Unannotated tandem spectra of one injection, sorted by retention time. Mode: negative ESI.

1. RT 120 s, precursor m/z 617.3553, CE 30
'419.2562','3'; '540.3046','5'; '558.3163','6'; '590.3480','100';
'617.3578','78'

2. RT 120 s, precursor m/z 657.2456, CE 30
'513.2513','7'; '577.2437','100'; '590.3546','8'; '655.4019','10'

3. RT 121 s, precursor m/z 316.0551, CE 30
'40.0199','6'; '41.0056','4'; '43.0210','8'; '79.9555','38';
'83.0330','9'; '87.0104','18'; '157.9852','26'; '172.0058','100';
'178.0463','4'; '242.0072','10'

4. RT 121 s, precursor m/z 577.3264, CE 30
'156.0619','3'; '161.0492','2'; '253.0957','5'; '299.0470','6';
'339.0790','9'; '421.2654','3'; '462.2959','83'; '490.2939','4';
'513.2647','4'; '532.3133','7'; '550.3052','100'

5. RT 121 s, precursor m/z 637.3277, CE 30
'462.2926','3'; '464.3096','100'; '555.2773','5'; '601.2501','3';
'610.3538','8'

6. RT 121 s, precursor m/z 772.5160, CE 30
'325.2002','7'; '464.3270','2'; '698.5270','6'; '712.5294','8';
'712.5551','1'; '772.5153','100'

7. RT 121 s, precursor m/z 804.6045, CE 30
'281.2484','3'; '684.5112','3'; '722.5140','2'; '730.5755','100';
'744.5515','3'; '752.5553','4'; '754.5724','5'; '804.6069','6'

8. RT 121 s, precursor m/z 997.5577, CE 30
'232.0212','1'; '818.6031','1'; '824.5998','1'; '937.5402','1';
'997.5577','100'

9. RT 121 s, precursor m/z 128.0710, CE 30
'76.9743','100'

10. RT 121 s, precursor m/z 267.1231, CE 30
'40.0213','12'; '41.0033','2'; '43.0222','22'; '59.0135','17';
'61.9904','45'; '74.0228','6'; '93.0329','18'; '97.0311','37';
'98.9568','37'; '108.0064','12'; '111.0455','37'; '133.0264','21';
'133.0685','4'; '137.0606','20'; '149.0108','100'; '192.0284','15'

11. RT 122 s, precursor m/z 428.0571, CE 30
'61.9911','22'; '121.0300','18'; '137.9835','12'; '157.9936','13';
'237.0371','100'; '255.2334','21'; '311.0826','12'; '315.0578','24'

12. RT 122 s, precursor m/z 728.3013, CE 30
'555.2821','100'

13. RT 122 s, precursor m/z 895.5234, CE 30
'722.5079','100'; '742.5126','5'; '821.5261','4'; '821.5784','6';
'821.6126','3'; '895.5341','13'

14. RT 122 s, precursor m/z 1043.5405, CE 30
'923.5682','1'; '983.5782','1'; '1043.5415','100'

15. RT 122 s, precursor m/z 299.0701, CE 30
'41.9993','33'; '61.9939','30'; '79.9554','45'; '126.0553','43';
'172.0072','100'

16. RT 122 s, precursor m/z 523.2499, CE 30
'59.0139','10'; '143.0356','4'; '161.0416','22'; '243.1755','79';
'253.0927','100'; '269.1499','11'; '287.1641','23'; '492.3120','41'

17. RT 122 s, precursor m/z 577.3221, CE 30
'156.0628','2'; '462.3013','87'; '490.2897','9'; '514.2604','3';
'514.2922','5'; '550.3120','100'; '577.3156','22'

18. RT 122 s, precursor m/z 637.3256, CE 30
'464.3153','100'; '610.3486','3'

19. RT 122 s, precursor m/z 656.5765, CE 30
'59.0142','21'; '276.2198','10'; '360.0428','18'; '364.6660','6';
'464.3150','100'; '483.2676','68'; '577.2239','56'; '577.2485','71';
'629.3174','31'

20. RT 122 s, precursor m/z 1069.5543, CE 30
'1069.5577','100'; '1069.6493','2'; '1069.7714','1'

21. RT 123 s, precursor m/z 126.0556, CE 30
'42.0001','100'

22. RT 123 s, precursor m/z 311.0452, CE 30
'41.9982','12'; '57.9785','9'; '59.0174','15'; '61.9917','3';
'94.0641','33'; '94.9774','6'; '123.0001','21'; '138.0160','33';
'138.0529','100'; '144.0140','5'; '150.0045','14'; '159.0820','24';
'166.0109','5'; '182.0494','41'; '183.0107','5'; '187.0363','16';
'193.0238','16'

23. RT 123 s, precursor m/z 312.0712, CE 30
'42.0009','10'; '61.9906','31'; '82.0277','14'; '95.0633','23';
'114.0498','17'; '122.9764','79'; '138.0573','37'; '139.9923','28';
'197.0665','100'

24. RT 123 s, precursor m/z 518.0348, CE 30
'157.9892','12'; '172.0050','36'; '265.0614','17'; '345.0241','100'

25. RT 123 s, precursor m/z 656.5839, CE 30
'59.0138','46'; '276.2080','13'; '483.2764','70'; '556.2784','19';
'556.3006','14'; '577.2200','29'; '577.2489','38'; '577.2638','48';
'629.3253','100'

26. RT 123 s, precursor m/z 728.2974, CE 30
'555.2859','100'

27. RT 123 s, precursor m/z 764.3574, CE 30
'303.2249','2'; '514.2841','3'; '564.3210','2'; '564.3382','7';
'591.3399','100'; '690.5029','3'; '690.5607','5'; '737.2410','5'

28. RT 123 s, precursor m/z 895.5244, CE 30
'303.2395','2'; '591.3467','4'; '722.5098','100'; '722.5684','4';
'820.5809','4'; '821.5500','4'; '821.6002','6'; '868.6077','3';
'895.5215','4'

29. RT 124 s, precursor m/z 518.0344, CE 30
'153.0647','9'; '157.9894','39'; '172.0014','28'; '199.0541','5';
'236.0485','9'; '345.0210','100'; '492.2993','10'

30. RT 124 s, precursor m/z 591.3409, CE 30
'393.2374','6'; '514.2895','8'; '532.3052','8'; '564.3308','100';
'591.3429','55'

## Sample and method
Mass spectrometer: ABI Sciex 6600 TripleTOF
Method: HILIC, negative mode
Run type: pooled QC
This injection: material: Holobiont; sample source: holobiont; chromatography: HILIC; ACQUITY UPLC BEH Amide (100 x 2.1mm,1.7um)
Title: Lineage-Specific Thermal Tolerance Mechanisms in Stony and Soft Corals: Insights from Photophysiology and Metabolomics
